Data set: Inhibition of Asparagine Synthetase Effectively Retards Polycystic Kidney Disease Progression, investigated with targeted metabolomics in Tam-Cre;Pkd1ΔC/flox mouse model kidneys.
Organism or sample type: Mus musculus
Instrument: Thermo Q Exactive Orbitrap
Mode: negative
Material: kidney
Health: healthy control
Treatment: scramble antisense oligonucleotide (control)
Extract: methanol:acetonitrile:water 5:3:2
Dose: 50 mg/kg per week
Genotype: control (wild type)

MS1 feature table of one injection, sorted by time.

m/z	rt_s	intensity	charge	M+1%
579.027	33	3.8e5	1	17
175.025	33	3.7e5	-	-
78.959	33	2.3e5	-	-
462.067	33	1.4e5	1	16
621.929	33	1.2e5	1	37
527.971	33	1.1e5	-	-
607.914	33	5.7e4	1	44
280.450	33	7.4e5	2	29
129.019	33	4.0e5	-	-
482.961	33	2.7e5	1	11
281.448	33	2.7e5	-	-
338.989	33	1.9e5	-	-
561.908	33	9.0e4	1	52
268.937	33	8.9e4	2	40
353.004	33	7.0e4	-	-
744.085	33	6.1e4	-	-
147.030	33	6.9e5	-	-
196.976	33	4.2e5	-	-
205.035	33	1.4e5	-	-
157.087	33	9.9e4	-	-
586.527	33	7.6e4	-	-
288.448	33	6.8e4	2	51
402.995	33	7.3e5	1	12
67.905	33	3.3e5	-	-
633.127	33	2.9e5	1	23
628.056	33	2.5e5	1	21
272.000	33	2.2e5	-	-
348.001	33	1.5e5	-	-
333.029	33	1.0e5	-	-
426.507	33	9.9e4	-	-
282.020	33	8.0e4	-	-
521.983	33	7.7e4	-	-
192.018	33	7.5e4	-	-
347.003	33	7.2e4	-	-
402.011	33	7.1e4	-	-
364.082	33	7.0e4	-	-
254.982	33	6.7e4	-	-
235.987	33	6.7e4	-	-
623.925	33	6.2e4	-	-
67.342	34	5.0e5	-	-
184.986	34	4.3e5	-	-
306.077	34	3.8e5	1	13
304.061	34	3.1e5	-	-
115.051	34	2.9e5	-	-
338.066	34	2.7e5	-	-
246.939	34	2.4e5	-	-
292.945	34	2.3e5	1	12
224.023	34	1.9e5	-	-
168.981	34	1.9e5	-	-
667.064	34	1.9e5	1	38
709.112	34	1.8e5	-	-
310.531	34	1.7e5	-	-
322.072	34	1.7e5	-	-
536.069	34	1.6e5	-	-
622.069	34	1.5e5	1	21
207.015	34	1.5e5	-	-
152.986	34	1.4e5	-	-
232.939	34	1.3e5	-	-
251.041	34	1.3e5	-	-
272.089	34	1.2e5	-	-
604.071	34	1.1e5	-	-
195.992	34	9.8e4	-	-
354.061	34	9.8e4	-	-
67.453	34	8.1e4	-	-
69.904	34	8.0e4	-	-
554.123	34	8.0e4	1	46
166.975	34	7.5e4	-	-
338.049	34	7.2e4	-	-
237.532	34	7.1e4	-	-
115.076	34	7.0e4	-	-
316.060	34	6.9e4	-	-
247.057	34	6.2e4	-	-
252.018	34	5.8e4	-	-
347.069	34	5.7e4	-	-
275.088	34	6.9e5	1	9
129.019	34	6.0e5	1	5
210.029	34	5.7e5	-	-
174.041	34	5.3e5	1	6
306.961	34	4.0e5	1	12
442.017	34	3.1e5	1	20
535.037	34	2.9e5	1	18
247.039	34	2.6e5	-	-
85.030	34	2.1e5	-	-
112.937	34	1.9e5	-	-
587.029	34	1.5e5	-	-
91.004	34	1.1e5	-	-
261.073	34	1.0e5	-	-
248.023	34	8.8e4	-	-
656.075	34	8.4e4	-	-
182.997	34	8.1e4	-	-
190.036	34	7.7e4	-	-
318.528	34	7.4e4	-	-
98.956	34	7.2e4	-	-
523.989	34	7.1e4	-	-
615.048	34	6.8e4	-	-
191.997	34	6.5e4	-	-
138.971	34	6.3e4	-	-
293.943	34	6.1e4	-	-
148.991	34	6.0e4	-	-
352.997	34	5.8e4	-	-
73.030	34	6.4e5	-	-
588.075	34	2.1e5	1	21
216.945	34	1.3e5	-	-
202.950	34	1.3e5	-	-
448.004	34	1.1e5	-	-
248.935	34	1.0e5	-	-
467.091	34	9.5e4	-	-
332.021	34	7.8e4	-	-
307.958	34	7.2e4	-	-
303.943	34	6.2e4	-	-
204.945	34	7.5e4	-	-
558.064	35	3.8e5	1	18
128.035	35	2.3e5	-	-
270.932	35	1.8e5	-	-
332.031	35	1.3e5	-	-
109.041	35	1.3e5	-	-
174.947	35	1.1e5	-	-
261.038	35	3.0e5	-	-
709.122	35	2.4e5	-	-
336.062	35	1.5e5	-	-
69.009	35	1.4e5	-	-
121.030	35	1.3e5	-	-
214.996	35	9.0e4	-	-
598.036	35	8.2e4	-	-
523.999	35	3.5e5	-	-
196.895	35	3.2e5	-	-
482.102	35	1.8e5	-	-
431.036	35	8.6e4	-	-
315.081	35	7.6e4	-	-
336.016	35	6.8e4	-	-
401.025	35	6.5e4	-	-
229.012	36	7.5e5	-	-
216.928	36	1.9e5	-	-
326.989	36	1.7e5	-	-
251.989	36	1.7e5	-	-
209.013	36	1.4e5	-	-
420.022	36	1.2e5	-	-
319.044	36	1.1e5	-	-
410.099	36	9.5e4	-	-
102.056	36	7.2e5	-	-
165.040	36	6.4e5	-	-
111.009	36	5.4e5	-	-
425.081	36	4.1e5	1	14
300.049	36	3.7e5	-	-
343.020	36	3.5e5	-	-
289.033	36	3.1e5	-	-
279.566	36	2.8e5	-	-
293.028	36	2.4e5	-	-
356.999	36	2.1e5	-	-
348.087	36	2.0e5	-	-
314.905	36	2.0e5	-	-
366.960	36	1.9e5	-	-
304.044	36	1.9e5	-	-
367.065	36	1.9e5	-	-
547.121	36	1.8e5	-	-
318.060	36	1.8e5	-	-
204.004	36	1.5e5	-	-
412.882	36	1.2e5	-	-
458.074	36	1.1e5	-	-
417.057	36	1.1e5	-	-
487.100	36	1.0e5	-	-
398.026	36	7.6e4	-	-
585.077	36	4.7e5	-	-
322.045	36	3.9e5	-	-
333.059	36	3.2e5	-	-
357.083	36	3.2e5	-	-
241.012	36	2.7e5	-	-
208.962	36	2.7e5	-	-
266.005	36	2.7e5	-	-
533.106	36	2.6e5	-	-
399.095	36	2.5e5	-	-
243.027	36	2.4e5	-	-
318.077	36	2.3e5	-	-
258.038	36	2.2e5	-	-
335.075	36	2.1e5	-	-
145.051	36	2.1e5	-	-
232.976	36	2.0e5	-	-
188.056	36	1.9e5	-	-
203.067	36	1.9e5	-	-
371.015	36	1.7e5	-	-
683.054	36	1.7e5	-	-
231.028	36	1.6e5	-	-
287.995	36	1.4e5	-	-
309.047	36	1.3e5	-	-
390.900	36	1.3e5	-	-
239.034	36	1.1e5	-	-
406.076	36	9.7e4	-	-
196.951	36	9.1e4	-	-
363.034	36	7.7e4	-	-
363.982	36	7.4e4	-	-
378.098	36	6.7e4	-	-
230.007	36	6.0e5	-	-
274.104	36	5.2e5	-	-
384.037	36	4.6e5	-	-
190.018	36	4.5e5	-	-
560.140	36	4.4e5	-	-
293.069	36	4.3e5	-	-
475.989	36	3.0e5	-	-
378.013	36	3.0e5	-	-
98.974	36	2.1e5	-	-
